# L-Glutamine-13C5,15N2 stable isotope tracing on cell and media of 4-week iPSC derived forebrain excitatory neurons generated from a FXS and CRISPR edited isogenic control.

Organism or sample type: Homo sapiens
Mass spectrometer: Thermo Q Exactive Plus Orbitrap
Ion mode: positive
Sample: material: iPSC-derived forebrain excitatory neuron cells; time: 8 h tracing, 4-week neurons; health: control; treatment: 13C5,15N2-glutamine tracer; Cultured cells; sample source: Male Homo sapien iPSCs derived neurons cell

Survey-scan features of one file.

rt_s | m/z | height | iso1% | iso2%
281 | 128.071 | 4.7e5 | - | -
281 | 353.094 | 3.1e5 | - | -
281 | 231.077 | 1.7e5 | - | -
283 | 488.186 | 7.0e5 | 24 | -
283 | 307.111 | 3.3e5 | - | -
283 | 158.081 | 3.0e5 | - | -
283 | 311.123 | 2.5e5 | - | -
283 | 332.111 | 2.1e5 | - | -
283 | 175.098 | 1.7e5 | - | -
283 | 174.059 | 1.7e5 | - | -
283 | 108.081 | 1.3e5 | - | -
283 | 283.122 | 1.2e5 | - | -
283 | 574.226 | 1.1e5 | - | -
284 | 182.081 | 6.0e5 | - | -
284 | 136.076 | 3.6e5 | - | -
284 | 276.159 | 3.1e5 | - | -
284 | 101.071 | 3.0e5 | - | -
286 | 505.242 | 6.9e5 | - | -
286 | 515.264 | 4.9e5 | - | -
286 | 120.090 | 4.8e5 | - | -
286 | 166.072 | 4.3e5 | - | -
286 | 161.108 | 4.0e5 | - | -
286 | 208.097 | 3.8e5 | - | -
286 | 120.123 | 2.8e5 | - | -
287 | 148.076 | 5.0e5 | - | -
287 | 102.047 | 4.7e5 | - | -
287 | 121.065 | 3.8e5 | - | -
287 | 176.092 | 2.7e5 | - | -
288 | 387.194 | 7.5e5 | - | -
288 | 276.159 | 6.5e5 | - | -
288 | 262.109 | 5.8e5 | - | -
288 | 192.102 | 4.6e5 | - | -
288 | 105.070 | 4.3e5 | - | -
290 | 238.071 | 4.6e5 | - | -
290 | 77.039 | 3.5e5 | - | -
290 | 142.123 | 2.6e5 | - | -
291 | 120.087 | 8.0e5 | - | -
291 | 120.072 | 4.4e5 | - | -
291 | 119.073 | 4.4e5 | - | -
291 | 93.070 | 3.4e5 | - | -
291 | 166.067 | 3.1e5 | - | -
291 | 166.104 | 2.5e5 | - | -
291 | 279.159 | 2.5e5 | - | -
291 | 98.983 | 2.3e5 | - | -
291 | 120.056 | 1.9e5 | - | -
293 | 398.129 | 5.5e5 | - | -
293 | 294.121 | 4.0e5 | - | -
293 | 166.155 | 3.1e5 | - | -
294 | 320.151 | 7.4e5 | - | -
294 | 73.538 | 5.9e5 | - | -
294 | 234.149 | 2.6e5 | - | -
294 | 681.094 | 2.6e5 | - | -
294 | 595.289 | 2.2e5 | - | -
294 | 251.185 | 2.0e5 | - | -
294 | 116.107 | 1.9e5 | - | -
295 | 329.998 | 4.4e5 | - | -
295 | 302.124 | 3.2e5 | - | -
297 | 85.077 | 3.1e5 | - | -
297 | 276.173 | 2.9e5 | - | -
297 | 77.833 | 2.9e5 | - | -
297 | 274.108 | 2.7e5 | - | -
297 | 145.097 | 2.0e5 | - | -
297 | 155.082 | 1.7e5 | - | -
298 | 259.137 | 5.6e5 | - | -
298 | 98.983 | 4.5e5 | - | -
298 | 196.133 | 3.6e5 | - | -
298 | 212.128 | 3.6e5 | - | -
298 | 312.046 | 3.3e5 | - | -
298 | 88.022 | 2.4e5 | - | -
298 | 218.102 | 2.4e5 | - | -
298 | 128.107 | 2.3e5 | - | -
298 | 131.163 | 2.3e5 | - | -
298 | 157.097 | 2.0e5 | - | -
298 | 276.110 | 1.9e5 | - | -
298 | 227.175 | 1.7e5 | - | -
298 | 220.133 | 1.4e5 | - | -
300 | 214.144 | 7.8e5 | - | -
300 | 82.514 | 7.5e5 | - | -
300 | 138.049 | 6.7e5 | - | -
300 | 988.164 | 6.2e5 | - | -
300 | 73.234 | 4.0e5 | - | -
300 | 262.129 | 2.6e5 | - | -
300 | 151.098 | 2.3e5 | - | -
300 | 214.099 | 1.8e5 | - | -
300 | 149.082 | 1.7e5 | - | -
300 | 206.139 | 1.7e5 | - | -
301 | 466.098 | 8.0e5 | - | -
301 | 294.128 | 3.6e5 | - | -
301 | 137.082 | 2.9e5 | - | -
301 | 138.043 | 2.2e5 | - | -
301 | 130.123 | 2.1e5 | - | -
301 | 250.128 | 1.7e5 | - | -
301 | 231.136 | 1.6e5 | - | -
301 | 284.331 | 1.5e5 | - | -
303 | 139.098 | 6.8e5 | - | -
303 | 280.139 | 6.8e5 | - | -
303 | 330.027 | 6.5e5 | - | -
303 | 174.113 | 4.7e5 | - | -
303 | 214.064 | 3.1e5 | - | -
303 | 253.122 | 2.9e5 | - | -
303 | 309.090 | 2.8e5 | - | -
303 | 163.098 | 2.4e5 | - | -
303 | 117.103 | 1.8e5 | - | -
303 | 151.087 | 1.2e5 | - | -
303 | 111.044 | 1.2e5 | - | -
304 | 98.097 | 3.5e5 | - | -
304 | 330.022 | 3.0e5 | - | -
304 | 84.081 | 2.7e5 | - | -
304 | 294.191 | 2.6e5 | - | -
304 | 207.107 | 2.1e5 | - | -
304 | 143.082 | 1.7e5 | - | -
304 | 232.118 | 1.2e5 | - | -
304 | 116.144 | 1.2e5 | - | -
304 | 114.128 | 1.2e5 | - | -
305 | 112.051 | 7.9e5 | - | -
305 | 146.027 | 3.7e5 | - | -
305 | 293.171 | 2.8e5 | - | -
305 | 144.066 | 2.3e5 | - | -
305 | 182.104 | 2.0e5 | - | -
305 | 109.076 | 2.0e5 | - | -
305 | 123.067 | 1.7e5 | - | -
305 | 213.094 | 1.2e5 | - | -
305 | 139.050 | 1.1e5 | - | -
307 | 164.038 | 3.4e5 | - | -
307 | 408.037 | 1.9e5 | - | -
307 | 228.123 | 1.2e5 | - | -
307 | 113.048 | 1.1e5 | - | -
307 | 311.132 | 9.0e4 | - | -
308 | 170.094 | 6.1e5 | - | -
308 | 194.085 | 3.6e5 | - | -
308 | 236.113 | 2.9e5 | - | -
308 | 134.060 | 2.5e5 | - | -
308 | 100.022 | 1.8e5 | - | -
308 | 428.275 | 1.7e5 | - | -
308 | 170.118 | 1.3e5 | - | -
308 | 190.050 | 1.2e5 | - | -
308 | 112.095 | 1.2e5 | - | -
308 | 122.097 | 1.1e5 | - | -
308 | 164.093 | 8.8e4 | - | -
310 | 275.106 | 8.3e5 | - | -
310 | 582.138 | 6.0e5 | 25 | -
310 | 283.042 | 4.0e5 | - | -
310 | 190.107 | 3.8e5 | - | -
310 | 110.060 | 2.9e5 | - | -
310 | 98.060 | 1.8e5 | - | -
310 | 192.090 | 1.6e5 | - | -
310 | 227.175 | 1.3e5 | - | -
310 | 153.077 | 1.1e5 | - | -
310 | 105.070 | 9.8e4 | - | -
311 | 269.080 | 5.8e5 | - | -
311 | 509.218 | 3.7e5 | - | -
311 | 144.102 | 3.0e5 | - | -
311 | 352.042 | 1.8e5 | - | -
311 | 354.214 | 1.6e5 | - | -
311 | 159.028 | 1.6e5 | - | -
311 | 284.196 | 1.0e5 | - | -
312 | 94.066 | 3.6e5 | - | -
312 | 146.980 | 1.9e5 | - | -
312 | 275.067 | 1.6e5 | - | -
312 | 150.102 | 1.1e5 | - | -
312 | 177.113 | 1.1e5 | - | -
312 | 168.138 | 1.1e5 | - | -
314 | 192.066 | 5.9e5 | - | -
314 | 235.075 | 5.3e5 | - | -
314 | 132.086 | 4.9e5 | - | -
314 | 132.115 | 3.5e5 | - | -
314 | 374.023 | 2.4e5 | - | -
314 | 86.089 | 2.4e5 | - | -
314 | 130.065 | 1.6e5 | - | -
314 | 141.066 | 1.5e5 | - | -
314 | 384.180 | 1.5e5 | - | -
314 | 241.085 | 1.4e5 | - | -
314 | 291.062 | 1.1e5 | - | -
314 | 112.112 | 1.0e5 | - | -
314 | 83.086 | 8.4e4 | - | -
314 | 163.087 | 8.1e4 | - | -
315 | 92.111 | 6.5e5 | - | -
315 | 234.077 | 6.5e5 | - | -
315 | 175.087 | 5.7e5 | - | -
315 | 334.093 | 4.2e5 | - | -
315 | 156.077 | 3.9e5 | - | -
315 | 481.211 | 3.5e5 | - | -
315 | 320.134 | 2.1e5 | - | -
315 | 198.124 | 1.7e5 | - | -
315 | 236.124 | 1.7e5 | - | -
315 | 213.124 | 9.4e4 | - | -
317 | 276.090 | 8.4e5 | - | -
317 | 327.206 | 7.5e5 | - | -
317 | 353.210 | 7.2e5 | - | -
317 | 124.087 | 7.1e5 | - | -
317 | 335.106 | 6.8e5 | 28 | -
317 | 125.108 | 3.0e5 | - | -
317 | 279.059 | 2.5e5 | - | -
317 | 80.050 | 2.4e5 | - | -
317 | 140.038 | 2.2e5 | - | -
317 | 278.065 | 2.2e5 | - | -
317 | 102.055 | 1.5e5 | - | -
317 | 200.184 | 1.4e5 | - | -
317 | 101.060 | 1.1e5 | - | -
317 | 123.092 | 1.1e5 | - | -
